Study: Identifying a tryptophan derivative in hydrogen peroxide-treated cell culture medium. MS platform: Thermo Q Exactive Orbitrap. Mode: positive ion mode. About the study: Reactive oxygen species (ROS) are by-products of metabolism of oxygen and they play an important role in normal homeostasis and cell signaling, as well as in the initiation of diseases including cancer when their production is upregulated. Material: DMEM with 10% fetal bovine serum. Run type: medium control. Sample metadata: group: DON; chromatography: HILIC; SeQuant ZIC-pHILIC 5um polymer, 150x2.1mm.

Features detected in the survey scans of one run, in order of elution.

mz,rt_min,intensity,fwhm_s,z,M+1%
138.0522,9.13,2.1e5,13,-,-
238.1436,9.13,1.7e5,13,-,-
157.0966,9.13,1.3e5,18,-,-
232.1299,9.13,1.2e5,13,-,-
123.0883,9.13,1.2e5,15,-,-
219.0181,9.13,7.2e4,13,-,-
200.0608,9.13,7.1e4,18,-,-
194.0472,9.13,7.0e4,8,-,-
166.9794,9.13,5.9e4,17,-,-
128.9536,9.13,4.9e4,11,-,-
233.1272,9.13,4.8e4,11,-,-
279.2516,9.13,4.5e4,28,-,-
227.0301,9.13,4.3e4,9,-,-
904.7722,9.13,4.2e4,7,-,-
74.0728,9.15,1.6e5,15,-,-
125.0822,9.15,1.2e5,98,-,-
225.0318,9.15,1.1e5,13,-,-
122.4589,9.15,7.7e4,11,-,-
121.1052,9.15,7.7e4,18,-,-
121.7113,9.15,7.5e4,13,-,-
161.0310,9.15,6.4e4,11,-,-
186.9366,9.15,5.7e4,24,-,-
133.8425,9.15,4.8e4,18,-,-
209.2004,9.15,4.6e4,25,-,-
128.5776,9.15,4.3e4,15,-,-
120.0778,9.15,4.0e4,8,-,-
115.4045,9.15,4.0e4,35,-,-
116.4181,9.15,3.7e4,8,-,-
88.3566,9.15,3.7e4,39,-,-
163.1104,9.17,2.6e5,15,-,-
235.9120,9.17,6.1e4,8,-,-
117.1133,9.17,5.3e4,17,-,-
226.1939,9.17,4.8e4,39,-,-
363.1829,9.17,4.1e4,22,-,-
78.2678,9.17,4.1e4,8,-,-
121.0578,9.17,3.6e4,11,-,-
189.1226,9.20,1.0e5,12,-,-
130.1589,9.20,8.3e4,26,-,-
233.9140,9.20,7.8e4,15,-,-
353.4314,9.20,5.1e4,21,-,-
242.1570,9.20,4.9e4,18,-,-
400.8860,9.20,4.5e4,7,-,-
469.2753,9.20,4.1e4,21,-,-
167.1035,9.20,4.0e4,14,-,-
461.6200,9.20,4.0e4,17,-,-
91.0296,9.20,3.7e4,111,-,-
122.1573,9.22,2.3e5,14,-,-
118.0650,9.22,1.7e5,5,-,-
116.1384,9.22,1.5e5,18,-,-
116.9985,9.22,1.2e5,18,-,-
117.1363,9.22,9.7e4,18,-,-
419.3142,9.22,8.8e4,50,-,-
322.1861,9.22,6.8e4,17,-,-
213.1226,9.22,5.4e4,36,-,-
306.1581,9.22,4.4e4,10,-,-
182.1243,9.24,4.4e5,6,-,-
600.2821,9.24,5.0e4,54,-,-
97.0759,9.24,4.0e4,14,-,-
184.0847,9.26,2.4e5,7,-,-
125.0709,9.26,7.2e4,49,-,-
286.1025,9.26,5.7e4,21,-,-
75.1004,9.26,5.4e4,77,-,-
157.0793,9.26,4.9e4,21,-,-
174.1265,9.26,4.9e4,32,-,-
101.0712,9.26,4.3e4,9,-,-
215.2223,9.26,3.8e4,80,-,-
129.1022,9.29,1.3e5,18,-,-
386.1560,9.29,1.0e5,12,-,-
165.0935,9.29,9.4e4,19,-,-
266.0752,9.29,7.8e4,11,-,-
302.0800,9.29,4.7e4,22,-,-
253.1285,9.29,4.6e4,12,-,-
194.1535,9.29,4.3e4,41,-,-
187.1073,9.29,3.6e4,23,-,-
288.2019,9.31,3.4e5,21,1,18
129.0916,9.31,8.2e4,16,-,-
194.1015,9.31,8.2e4,23,-,-
143.0812,9.31,7.5e4,22,-,-
98.0717,9.31,6.9e4,49,-,-
218.1128,9.31,6.5e4,33,-,-
248.1235,9.31,5.3e4,23,-,-
182.2591,9.31,5.0e4,14,-,-
270.0846,9.31,4.6e4,19,-,-
466.2270,9.31,4.1e4,43,-,-
105.0426,9.31,3.9e4,34,-,-
401.1006,9.31,3.9e4,18,-,-
121.0650,9.34,2.6e5,15,-,-
183.0780,9.34,2.3e5,16,1,16
229.1537,9.34,1.7e5,11,-,-
156.1381,9.34,9.4e4,87,-,-
164.0701,9.34,7.6e4,15,-,-
97.0765,9.34,5.5e4,6,-,-
124.0396,9.34,5.4e4,23,-,-
383.2079,9.34,4.2e4,14,-,-
429.0995,9.34,3.6e4,20,-,-
192.1565,9.37,4.5e5,11,-,-
98.0781,9.37,4.5e5,15,-,-
173.0812,9.37,2.0e5,16,-,-
256.0804,9.37,1.6e5,15,-,-
137.0595,9.37,1.1e5,14,-,-
183.1286,9.37,1.0e5,11,-,-
294.1801,9.37,9.0e4,14,-,-
235.0795,9.37,8.8e4,45,-,-
103.0545,9.37,8.1e4,15,-,-
233.1340,9.37,7.7e4,14,-,-
220.0362,9.37,6.4e4,21,-,-
145.1306,9.37,6.3e4,16,-,-
123.0686,9.37,6.3e4,16,-,-
107.0492,9.37,6.1e4,13,-,-
109.0651,9.37,5.6e4,15,-,-
175.0574,9.37,4.2e4,15,-,-
126.0726,9.37,3.8e4,13,-,-
156.0740,9.39,4.4e5,11,-,-
101.0697,9.39,2.8e5,14,-,-
363.1537,9.39,2.6e5,14,1,15
236.0714,9.39,2.5e5,24,-,-
393.1676,9.39,2.4e5,16,1,16
373.1810,9.39,2.3e5,14,-,-
170.0919,9.39,1.5e5,23,-,-
260.0574,9.39,1.2e5,18,-,-
403.1949,9.39,1.2e5,16,-,-
223.1069,9.39,1.2e5,14,-,-
385.1356,9.39,8.6e4,15,-,-
261.0535,9.39,6.2e4,22,-,-
181.9909,9.39,6.1e4,13,-,-
197.1642,9.39,6.0e4,24,-,-
190.1010,9.39,5.8e4,15,-,-
131.1178,9.39,5.4e4,15,-,-
186.0756,9.39,4.8e4,9,-,-
181.9021,9.39,4.5e4,15,-,-
140.0815,9.39,4.0e4,23,-,-
137.0726,9.39,3.9e4,15,-,-
135.1167,9.39,3.8e4,27,-,-
103.9555,9.39,3.8e4,23,-,-
127.0889,9.39,3.7e4,11,-,-
662.4985,9.39,3.6e4,19,-,-
203.2224,9.41,2.4e5,63,-,-
144.0960,9.41,1.9e5,14,-,-
136.0465,9.41,1.5e5,14,-,-
165.0155,9.41,1.5e5,14,-,-
129.0642,9.41,5.8e4,15,-,-
230.0635,9.41,4.1e4,15,-,-
338.3405,9.41,3.9e4,64,-,-
156.0762,9.43,4.8e5,16,-,-
134.0811,9.43,3.7e5,15,-,-
194.0840,9.43,9.3e4,20,-,-
174.0424,9.43,5.1e4,15,-,-
206.0804,9.43,4.8e4,18,-,-
211.9259,9.43,4.4e4,11,-,-
186.1848,9.43,4.2e4,19,-,-
242.0181,9.43,4.0e4,20,-,-
256.1071,9.43,3.8e4,54,-,-
411.1280,9.43,3.7e4,19,-,-
192.0605,9.45,3.2e5,16,-,-
146.0810,9.45,3.0e5,14,-,-
212.0395,9.45,1.8e5,16,-,-
86.0606,9.45,1.1e5,45,-,-
136.1049,9.45,9.1e4,13,-,-
302.1352,9.45,7.9e4,13,-,-
186.0757,9.45,5.9e4,13,-,-
218.1016,9.45,4.9e4,18,-,-
107.0495,9.45,4.2e4,8,-,-
145.0682,9.45,4.2e4,8,-,-
212.1512,9.48,2.0e5,18,-,-
220.0701,9.48,1.9e5,13,1,11
162.0890,9.48,7.1e4,17,-,-
193.0943,9.48,6.7e4,31,-,-
126.0663,9.48,3.9e4,23,-,-
376.1419,9.50,2.3e5,13,1,8
250.0500,9.50,2.1e5,55,-,-
103.0328,9.50,1.1e5,18,-,-
136.0474,9.50,7.1e4,5,-,-
180.0442,9.50,6.1e4,20,-,-
298.0471,9.50,5.6e4,10,-,-
382.0886,9.50,4.5e4,14,-,-
209.1530,9.50,3.6e4,30,-,-
260.1959,9.52,4.8e5,17,1,11
354.1599,9.52,3.3e5,14,1,8
182.1245,9.52,3.1e5,10,-,-
263.1592,9.52,5.4e4,12,-,-
164.9812,9.52,5.1e4,42,-,-
375.2337,9.52,4.5e4,17,-,-
247.1280,9.54,1.3e5,12,-,-
160.1330,9.54,1.3e5,13,-,-
146.0848,9.54,7.3e4,11,-,-
192.1584,9.54,5.3e4,13,-,-
240.1068,9.54,4.6e4,12,-,-
222.0965,9.54,4.3e4,18,-,-
299.6917,9.54,4.3e4,13,-,-
248.0261,9.54,3.7e4,13,-,-
244.0782,9.56,1.9e5,14,1,10
204.0860,9.56,1.8e5,21,-,-
102.0918,9.56,5.5e4,31,-,-
258.1189,9.56,4.3e4,14,-,-
164.0666,9.58,2.5e5,69,-,-
148.0966,9.58,1.3e5,19,-,-
162.1493,9.58,9.3e4,13,-,-
243.1079,9.58,8.7e4,16,-,-
230.1129,9.58,7.1e4,14,-,-
182.0378,9.58,5.1e4,13,-,-
244.1284,9.60,2.8e5,13,1,11
97.9918,9.60,2.4e5,41,-,-
110.0716,9.60,1.7e5,54,-,-
245.1253,9.60,3.7e4,17,-,-
400.8865,9.60,3.7e4,24,-,-
174.0887,9.63,6.6e4,9,-,-
233.0624,9.63,6.5e4,13,-,-
187.1436,9.65,4.9e4,27,-,-
137.9837,9.67,4.0e4,32,-,-
141.0294,9.72,9.8e4,19,-,-
277.0886,9.72,9.1e4,15,-,-
574.0940,9.74,6.3e4,14,1,16
225.0726,9.74,5.0e4,11,-,-
128.9536,9.76,3.0e5,18,-,-
134.1175,9.76,2.2e5,41,-,-
344.0901,9.76,6.5e4,11,-,-
130.9665,9.76,6.5e4,114,-,-
350.0870,9.79,3.5e5,11,1,10
274.1864,9.79,2.4e5,15,1,11
118.0794,9.79,8.7e4,49,-,-
215.1748,9.79,6.6e4,15,-,-
141.0508,9.79,5.8e4,44,-,-
386.1246,9.79,5.3e4,15,-,-
92.0374,9.81,3.9e5,84,-,-
247.0570,9.81,3.7e5,10,1,5
385.1278,9.81,1.4e5,14,1,12
310.0945,9.81,4.5e4,15,-,-
203.1021,9.84,3.8e5,14,1,6
269.0387,9.84,9.3e4,10,-,-
165.1003,9.84,5.5e4,14,-,-
136.0617,9.84,4.8e4,69,-,-
89.0351,9.84,4.0e4,15,-,-
166.0147,9.86,4.2e5,7,1,8
155.1541,9.86,3.0e5,22,1,8
175.1074,9.88,2.5e5,15,-,-
166.1688,9.88,1.0e5,7,-,-
162.9841,9.88,9.1e4,70,-,-
300.6442,9.88,8.0e4,64,-,-
125.0380,9.88,4.7e4,16,-,-
146.1649,9.88,4.6e4,65,-,-
173.1100,9.88,4.1e4,15,-,-
212.1498,9.91,1.2e5,20,-,-
406.1310,9.91,5.0e4,14,-,-
291.6390,9.91,4.8e4,26,-,-
331.0981,9.93,4.2e5,8,1,7
210.0166,9.93,3.8e5,15,1,5
75.0269,9.93,3.7e5,12,-,-
353.0800,9.93,3.3e5,8,1,13
160.1079,9.93,3.0e5,12,-,-
167.0526,9.93,2.9e5,12,-,-
377.1399,9.93,2.0e5,10,1,14
230.0417,9.93,1.7e5,12,-,-
174.0625,9.93,1.0e5,11,-,-
399.1219,9.93,7.0e4,11,-,-
375.0621,9.93,6.5e4,10,-,-
220.0630,9.93,5.1e4,21,-,-
126.0775,9.93,4.7e4,10,-,-
250.0087,9.93,4.4e4,11,-,-
422.0245,9.93,4.3e4,8,-,-
157.0799,9.93,4.3e4,39,-,-
189.0316,9.93,4.2e4,11,-,-
337.1118,9.93,4.0e4,7,-,-
213.0151,9.95,4.3e5,11,-,-
194.0485,9.95,3.2e5,12,-,-
109.0814,9.95,1.8e5,15,-,-
171.0635,9.95,1.3e5,11,-,-
154.0432,9.95,1.1e5,11,-,-
234.9970,9.95,1.0e5,17,-,-
244.0297,9.95,9.3e4,12,-,-
245.0258,9.95,8.5e4,12,-,-
256.9788,9.95,8.2e4,15,-,-
277.1278,9.95,6.0e4,26,-,-
229.0485,9.95,5.9e4,14,-,-
275.1340,9.95,5.9e4,16,-,-
246.1803,9.95,5.8e4,12,-,-
171.0697,9.95,4.7e4,11,-,-
369.0449,9.95,4.2e4,8,-,-
286.1136,9.95,4.0e4,21,-,-
164.9945,9.97,5.7e4,12,-,-
148.0424,9.97,5.0e4,15,-,-
271.2370,9.97,4.0e4,14,-,-
224.1120,10.00,4.8e4,14,-,-
127.1230,10.02,1.5e5,18,-,-
107.0747,10.02,1.0e5,14,-,-
166.0135,10.04,3.2e5,7,-,-
257.0655,10.04,5.6e4,14,-,-
157.0800,10.04,4.1e4,15,-,-
143.0450,10.06,4.0e5,10,-,-
80.9484,10.06,1.7e5,16,-,-
97.0401,10.06,7.6e4,10,-,-
82.9455,10.06,4.7e4,16,-,-
233.0625,10.09,8.0e4,10,-,-
202.0680,10.09,6.9e4,13,-,-
191.0789,10.09,5.0e4,8,-,-
245.1123,10.09,4.9e4,10,-,-
278.0960,10.11,1.5e5,9,-,-
358.1250,10.11,1.4e5,13,1,14
247.1281,10.11,1.1e5,14,-,-
275.0859,10.11,9.3e4,7,-,-
230.1128,10.11,6.3e4,14,-,-
320.0731,10.11,6.0e4,7,-,-
166.0899,10.11,4.4e4,13,-,-
326.0811,10.11,4.2e4,9,-,-
148.0966,10.13,1.8e5,12,-,-
309.1098,10.13,1.2e5,9,-,-
282.2017,10.13,7.8e4,7,-,-
264.1069,10.16,3.2e5,10,1,10
246.0964,10.16,7.7e4,12,-,-
238.1035,10.16,7.6e4,10,-,-
286.1244,10.16,5.6e4,9,-,-
309.0870,10.16,4.8e4,21,-,-
148.0603,10.16,4.8e4,19,-,-
235.0934,10.16,4.4e4,10,-,-
209.9866,10.16,3.6e4,25,-,-
183.0861,10.19,3.8e5,10,-,-
120.0657,10.19,2.8e5,13,-,-
162.0759,10.19,2.6e5,12,-,-
233.1061,10.19,2.3e5,15,1,8
386.0909,10.19,1.2e5,10,-,-
304.0858,10.19,1.2e5,10,-,-
237.1130,10.19,9.5e4,15,-,-
234.0964,10.19,6.3e4,10,-,-
101.0172,10.19,5.8e4,10,-,-
129.0547,10.19,5.7e4,10,-,-
228.1070,10.19,5.5e4,19,-,-
200.1123,10.19,4.9e4,12,-,-
210.0968,10.19,4.8e4,19,-,-
111.0444,10.19,4.0e4,13,-,-
90.0555,10.21,3.0e5,13,-,-
284.1329,10.21,1.9e5,16,1,10
198.0100,10.21,1.6e5,49,-,-
165.0756,10.21,4.7e4,12,-,-
212.0397,10.23,1.0e5,23,-,-
313.9821,10.23,6.8e4,20,1,18
391.9595,10.23,3.8e4,16,-,-
200.1832,10.26,5.5e4,29,-,-
252.1433,10.28,2.0e5,11,1,9
212.1512,10.28,1.0e5,27,-,-
332.0941,10.28,8.5e4,15,-,-
185.2101,10.31,4.1e4,13,-,-
212.0379,10.35,9.0e4,15,-,-
211.1437,10.37,4.0e5,13,-,-
183.0983,10.37,2.4e5,15,-,-
224.2115,10.37,1.8e5,65,-,-
174.0871,10.37,1.6e5,15,-,-
182.1901,10.40,2.5e5,12,-,-
332.1458,10.40,1.2e5,12,1,15
123.1169,10.40,4.9e4,19,-,-
126.1278,10.43,1.7e5,16,-,-
84.0813,10.43,5.4e4,13,-,-
185.1193,10.43,3.8e4,12,-,-
380.0471,10.45,3.9e4,8,-,-
302.0699,10.48,2.9e5,11,-,-
301.0734,10.48,9.5e4,8,-,-
337.0852,10.48,7.5e4,4,-,-
439.0634,10.48,6.9e4,10,-,-
363.5523,10.48,5.5e4,6,-,-
172.1441,10.48,4.1e4,9,-,-
716.0241,10.48,3.8e4,26,-,-
393.0493,10.50,2.6e5,25,-,-
97.0288,10.50,1.9e5,11,-,-
146.1172,10.50,9.2e4,8,-,-
145.0493,10.50,4.6e4,8,-,-
213.0154,10.50,4.5e4,6,-,-
720.0179,10.50,4.3e4,26,-,-
86.0969,10.53,3.4e5,8,-,-
718.0564,10.53,2.2e5,22,-,-
98.9843,10.53,1.9e5,10,-,-
287.0429,10.56,2.8e5,25,-,-
550.0614,10.56,2.7e5,25,-,-
258.6098,10.56,2.3e5,21,-,-
257.9608,10.56,2.1e5,10,-,-
243.0425,10.56,2.1e5,19,-,-
872.0731,10.56,1.9e5,14,-,-
605.0608,10.56,1.7e5,16,1,61
871.0751,10.56,1.5e5,13,-,-
450.0465,10.56,1.4e5,22,-,-
395.0463,10.56,1.4e5,25,-,-
174.1275,10.56,9.1e4,36,-,-
141.0665,10.56,7.2e4,8,-,-
285.0458,10.59,4.7e5,22,-,-
342.0433,10.59,4.5e5,26,-,-
555.0540,10.59,4.1e5,18,1,57
257.8075,10.59,3.4e5,18,-,-
194.1284,10.59,2.9e5,16,-,-
283.0490,10.59,2.5e5,25,-,-
339.0474,10.59,2.2e5,23,-,-
71.0376,10.59,1.5e5,18,-,-
166.0618,10.59,1.4e5,9,-,-
258.0544,10.59,1.3e5,9,-,-
417.5537,10.59,1.3e5,7,-,-
821.0681,10.59,1.1e5,13,-,-
349.0663,10.59,1.0e5,21,-,-
553.5571,10.59,8.8e4,14,-,-
71.0731,10.59,6.8e4,19,-,-
721.0535,10.62,4.1e5,24,-,-
258.0285,10.62,3.4e5,14,-,-
501.0524,10.62,3.0e5,20,-,-
259.2616,10.62,2.8e5,19,-,-
873.0723,10.62,2.5e5,16,-,-
